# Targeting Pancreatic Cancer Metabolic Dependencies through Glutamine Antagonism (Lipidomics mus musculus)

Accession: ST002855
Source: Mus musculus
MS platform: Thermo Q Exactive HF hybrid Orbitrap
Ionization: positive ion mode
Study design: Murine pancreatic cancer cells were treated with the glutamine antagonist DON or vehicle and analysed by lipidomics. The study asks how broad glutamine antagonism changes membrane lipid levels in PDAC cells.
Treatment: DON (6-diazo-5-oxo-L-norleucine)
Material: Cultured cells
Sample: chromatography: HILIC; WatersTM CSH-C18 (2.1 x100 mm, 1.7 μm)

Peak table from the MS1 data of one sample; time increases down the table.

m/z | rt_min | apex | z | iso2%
429.296 | 19.61 | 2.0e5 | - | -
419.275 | 19.61 | 1.9e5 | - | -
402.285 | 19.61 | 1.9e5 | - | -
433.291 | 19.61 | 1.9e5 | - | -
384.285 | 19.61 | 1.9e5 | - | -
414.296 | 19.61 | 1.9e5 | - | -
369.238 | 19.61 | 1.9e5 | - | -
404.312 | 19.61 | 1.9e5 | - | -
386.254 | 19.61 | 1.8e5 | - | -
362.265 | 19.61 | 1.8e5 | - | -
407.311 | 19.61 | 1.8e5 | - | -
432.307 | 19.61 | 1.8e5 | - | -
367.259 | 19.61 | 1.8e5 | - | -
447.306 | 19.61 | 1.8e5 | - | -
459.306 | 19.61 | 1.8e5 | - | -
370.259 | 19.61 | 1.8e5 | - | -
358.222 | 19.61 | 1.8e5 | - | -
400.269 | 19.61 | 1.8e5 | - | -
398.265 | 19.61 | 1.7e5 | - | -
354.275 | 19.61 | 1.7e5 | - | -
461.322 | 19.61 | 1.7e5 | - | -
397.269 | 19.61 | 1.7e5 | 1 | -
441.296 | 19.61 | 1.7e5 | - | -
386.301 | 19.61 | 1.6e5 | - | -
388.244 | 19.61 | 1.6e5 | - | -
458.322 | 19.61 | 1.6e5 | - | -
445.291 | 19.61 | 1.6e5 | - | -
402.260 | 19.61 | 1.6e5 | - | -
374.301 | 19.61 | 1.6e5 | - | -
418.291 | 19.61 | 1.6e5 | - | -
415.317 | 19.61 | 1.6e5 | - | -
404.275 | 19.61 | 1.6e5 | - | -
370.234 | 19.61 | 1.6e5 | - | -
352.260 | 19.61 | 1.6e5 | - | -
384.249 | 19.61 | 1.6e5 | - | -
428.312 | 19.61 | 1.6e5 | - | -
445.327 | 19.61 | 1.6e5 | - | -
416.312 | 19.61 | 1.6e5 | - | -
430.291 | 19.61 | 1.6e5 | - | -
442.291 | 19.61 | 1.5e5 | - | -
417.332 | 19.61 | 1.5e5 | - | -
386.290 | 19.61 | 1.5e5 | - | -
385.306 | 19.61 | 1.5e5 | - | -
359.217 | 19.61 | 1.5e5 | - | -
399.249 | 19.61 | 1.5e5 | - | -
473.322 | 19.61 | 1.5e5 | - | -
460.338 | 19.61 | 1.5e5 | - | -
459.343 | 19.61 | 1.5e5 | - | -
383.290 | 19.61 | 1.5e5 | - | -
356.290 | 19.61 | 1.5e5 | - | -
416.301 | 19.61 | 1.5e5 | - | -
431.275 | 19.61 | 1.5e5 | - | -
413.265 | 19.61 | 1.4e5 | - | -
444.307 | 19.61 | 1.4e5 | - | -
396.286 | 19.61 | 1.4e5 | - | -
390.260 | 19.61 | 1.4e5 | - | -
442.327 | 19.61 | 1.4e5 | - | -
449.322 | 19.61 | 1.4e5 | - | -
434.311 | 19.61 | 1.4e5 | - | -
416.275 | 19.61 | 1.4e5 | - | -
426.296 | 19.61 | 1.4e5 | - | -
454.327 | 19.61 | 1.4e5 | - | -
427.317 | 19.61 | 1.4e5 | - | -
457.327 | 19.61 | 1.3e5 | - | -
417.259 | 19.61 | 1.3e5 | - | -
371.265 | 19.61 | 1.3e5 | - | -
420.307 | 19.61 | 1.3e5 | - | -
430.327 | 19.61 | 1.3e5 | - | -
385.233 | 19.61 | 1.3e5 | - | -
384.274 | 19.61 | 1.3e5 | - | -
477.317 | 19.61 | 1.3e5 | - | -
403.244 | 19.61 | 1.3e5 | - | -
414.285 | 19.61 | 1.3e5 | - | -
418.327 | 19.61 | 1.3e5 | - | -
456.307 | 19.61 | 1.3e5 | - | -
472.338 | 19.61 | 1.3e5 | - | -
411.285 | 19.61 | 1.3e5 | - | -
376.306 | 19.61 | 1.3e5 | - | -
376.244 | 19.61 | 1.3e5 | - | -
440.312 | 19.61 | 1.3e5 | - | -
356.279 | 19.61 | 1.2e5 | - | -
410.265 | 19.61 | 1.2e5 | - | -
446.322 | 19.61 | 1.2e5 | - | -
427.280 | 19.61 | 1.2e5 | - | -
400.317 | 19.61 | 1.2e5 | - | -
354.228 | 19.61 | 1.2e5 | - | -
414.260 | 19.61 | 1.2e5 | - | -
444.343 | 19.61 | 1.2e5 | - | -
474.317 | 19.61 | 1.2e5 | - | -
449.286 | 19.61 | 1.2e5 | - | -
463.338 | 19.61 | 1.2e5 | - | -
488.333 | 19.61 | 1.2e5 | - | -
460.327 | 19.61 | 1.2e5 | - | -
505.348 | 19.61 | 1.2e5 | - | -
394.316 | 19.61 | 1.1e5 | - | -
382.270 | 19.61 | 1.1e5 | - | -
385.281 | 19.61 | 1.1e5 | - | -
487.338 | 19.61 | 1.1e5 | - | -
475.338 | 19.61 | 1.1e5 | - | -
392.275 | 19.61 | 1.1e5 | - | -
456.343 | 19.61 | 1.1e5 | - | -
356.218 | 19.61 | 1.1e5 | - | -
436.327 | 19.61 | 1.1e5 | - | -
381.274 | 19.61 | 1.1e5 | - | -
470.322 | 19.61 | 1.1e5 | - | -
440.276 | 19.61 | 1.1e5 | - | -
405.332 | 19.61 | 1.1e5 | - | -
429.332 | 19.61 | 1.1e5 | - | -
425.301 | 19.61 | 1.1e5 | - | -
509.848 | 19.61 | 1.1e5 | - | -
402.249 | 19.61 | 1.1e5 | - | -
382.233 | 19.61 | 1.1e5 | - | -
428.276 | 19.61 | 1.1e5 | - | -
446.311 | 19.61 | 1.1e5 | - | -
434.322 | 19.61 | 1.1e5 | - | -
367.223 | 19.61 | 1.0e5 | - | -
429.307 | 19.61 | 1.0e5 | - | -
355.295 | 19.61 | 1.0e5 | - | -
374.228 | 19.61 | 1.0e5 | - | -
504.364 | 19.61 | 1.0e5 | - | -
368.290 | 19.61 | 1.0e5 | - | -
473.359 | 19.61 | 1.0e5 | - | -
388.317 | 19.61 | 1.0e5 | - | -
461.358 | 19.61 | 1.0e5 | - | -
471.307 | 19.61 | 1.0e5 | - | -
446.286 | 19.61 | 1.0e5 | - | -
387.321 | 19.61 | 9.9e4 | - | -
387.296 | 19.61 | 9.9e4 | - | -
354.264 | 19.61 | 9.8e4 | - | -
432.270 | 19.61 | 9.8e4 | - | -
489.317 | 19.61 | 9.7e4 | - | -
368.243 | 19.61 | 9.7e4 | - | -
501.353 | 19.61 | 9.7e4 | - | -
406.291 | 19.61 | 9.7e4 | - | -
432.332 | 19.61 | 9.6e4 | - | -
457.291 | 19.61 | 9.6e4 | - | -
491.369 | 19.61 | 9.6e4 | - | -
478.337 | 19.61 | 9.5e4 | - | -
460.301 | 19.61 | 9.5e4 | - | -
395.254 | 19.61 | 9.5e4 | - | -
384.238 | 19.61 | 9.5e4 | - | -
410.275 | 19.61 | 9.5e4 | - | -
357.249 | 19.61 | 9.5e4 | - | -
477.353 | 19.61 | 9.4e4 | - | -
412.317 | 19.61 | 9.4e4 | - | -
430.317 | 19.61 | 9.3e4 | - | -
438.306 | 19.61 | 9.3e4 | - | -
353.207 | 19.61 | 9.3e4 | - | -
382.259 | 19.61 | 9.3e4 | - | -
448.301 | 19.61 | 9.3e4 | - | -
353.279 | 19.61 | 9.2e4 | - | -
397.306 | 19.61 | 9.2e4 | - | -
485.322 | 19.61 | 9.2e4 | - | -
474.354 | 19.61 | 9.2e4 | - | -
517.348 | 19.61 | 9.2e4 | - | -
455.312 | 19.61 | 9.0e4 | - | -
425.264 | 19.61 | 9.0e4 | - | -
486.317 | 19.61 | 9.0e4 | - | -
398.254 | 19.61 | 8.9e4 | - | -
400.244 | 19.61 | 8.9e4 | - | -
500.333 | 19.61 | 8.8e4 | - | -
394.270 | 19.61 | 8.8e4 | - | -
413.312 | 19.61 | 8.8e4 | - | -
428.301 | 19.61 | 8.7e4 | - | -
432.343 | 19.61 | 8.7e4 | - | -
461.286 | 19.61 | 8.7e4 | - | -
426.306 | 19.61 | 8.7e4 | - | -
351.228 | 19.61 | 8.7e4 | - | -
370.306 | 19.61 | 8.6e4 | - | -
380.254 | 19.61 | 8.6e4 | - | -
471.343 | 19.61 | 8.5e4 | - | -
386.228 | 19.61 | 8.5e4 | - | -
365.243 | 19.61 | 8.5e4 | - | -
434.286 | 19.61 | 8.5e4 | - | -
366.239 | 19.61 | 8.5e4 | - | -
410.301 | 19.61 | 8.4e4 | - | -
366.275 | 19.61 | 8.4e4 | - | -
499.338 | 19.61 | 8.4e4 | - | -
399.322 | 19.61 | 8.4e4 | - | -
442.301 | 19.61 | 8.4e4 | - | -
400.306 | 19.61 | 8.3e4 | - | -
396.249 | 19.61 | 8.3e4 | - | -
501.317 | 19.61 | 8.3e4 | - | -
352.223 | 19.61 | 8.2e4 | - | -
368.218 | 19.61 | 8.1e4 | - | -
448.338 | 19.61 | 8.1e4 | - | -
358.306 | 19.61 | 8.1e4 | - | -
529.348 | 19.61 | 8.1e4 | - | -
503.369 | 19.61 | 8.0e4 | - | -
472.302 | 19.61 | 8.0e4 | - | -
401.276 | 19.61 | 7.9e4 | - | -
471.317 | 19.61 | 7.9e4 | - | -
469.291 | 19.61 | 7.9e4 | - | -
429.260 | 19.61 | 7.8e4 | - | -
458.286 | 19.61 | 7.8e4 | - | -
381.238 | 19.61 | 7.7e4 | - | -
396.274 | 19.61 | 7.7e4 | - | -
469.328 | 19.61 | 7.7e4 | - | -
409.269 | 19.61 | 7.5e4 | - | -
414.332 | 19.61 | 7.5e4 | - | -
420.270 | 19.61 | 7.5e4 | - | -
483.343 | 19.61 | 7.4e4 | - | -
493.348 | 19.61 | 7.2e4 | - | -
398.290 | 19.61 | 7.1e4 | - | -
444.332 | 19.61 | 7.1e4 | - | -
494.332 | 19.61 | 7.1e4 | - | -
490.337 | 19.61 | 7.0e4 | - | -
482.332 | 19.61 | 7.0e4 | - | -
412.270 | 19.61 | 6.8e4 | - | -
472.327 | 19.61 | 6.8e4 | - | -
400.233 | 19.61 | 6.7e4 | - | -
503.333 | 19.61 | 6.7e4 | - | -
411.297 | 19.61 | 6.7e4 | - | -
450.317 | 19.61 | 6.6e4 | - | -
483.306 | 19.61 | 6.6e4 | - | -
485.359 | 19.61 | 6.5e4 | - | -
458.312 | 19.61 | 6.5e4 | - | -
474.306 | 19.61 | 6.4e4 | - | -
443.348 | 19.61 | 6.3e4 | - | -
439.280 | 19.61 | 6.3e4 | - | -
441.332 | 19.61 | 6.3e4 | - | -
440.322 | 19.61 | 6.2e4 | - | -
431.348 | 19.61 | 6.2e4 | - | -
428.265 | 19.61 | 6.2e4 | - | -
370.295 | 19.61 | 6.1e4 | - | -
506.332 | 19.61 | 6.1e4 | - | -
444.271 | 19.61 | 6.1e4 | - | -
441.308 | 19.61 | 6.1e4 | - | -
890.854 | 19.68 | 1.9e5 | 1 | -
864.838 | 19.68 | 1.7e5 | 1 | 18
916.870 | 19.68 | 4.9e4 | 1 | -
369.351 | 19.70 | 1.0e5 | - | -
527.858 | 19.70 | 7.8e4 | - | -
918.885 | 19.70 | 5.4e4 | 1 | -
931.880 | 19.70 | 4.0e4 | 1 | -
569.905 | 19.70 | 4.0e4 | - | -
696.666 | 19.70 | 3.9e4 | 1 | -
724.697 | 19.70 | 2.4e4 | - | -
838.823 | 19.70 | 2.1e4 | - | -
550.874 | 19.70 | 1.9e4 | - | -
525.865 | 19.70 | 1.6e4 | - | -
960.932 | 19.70 | 1.5e4 | - | -
934.916 | 19.70 | 1.5e4 | 1 | -
974.947 | 19.70 | 1.4e4 | 1 | -
523.900 | 19.72 | 7.6e4 | - | -
542.876 | 19.72 | 4.2e4 | 1 | -
905.865 | 19.72 | 3.8e4 | - | -
569.880 | 19.72 | 2.9e4 | - | -
583.920 | 19.74 | 1.0e5 | 1 | -
521.868 | 19.74 | 7.8e4 | 1 | -
583.895 | 19.74 | 6.4e4 | 1 | -
564.889 | 19.74 | 6.1e4 | 1 | -
562.894 | 19.74 | 1.5e4 | - | -
535.936 | 19.77 | 4.0e4 | - | -
734.097 | 19.77 | 2.7e4 | 1 | -
595.941 | 19.79 | 2.7e4 | - | -
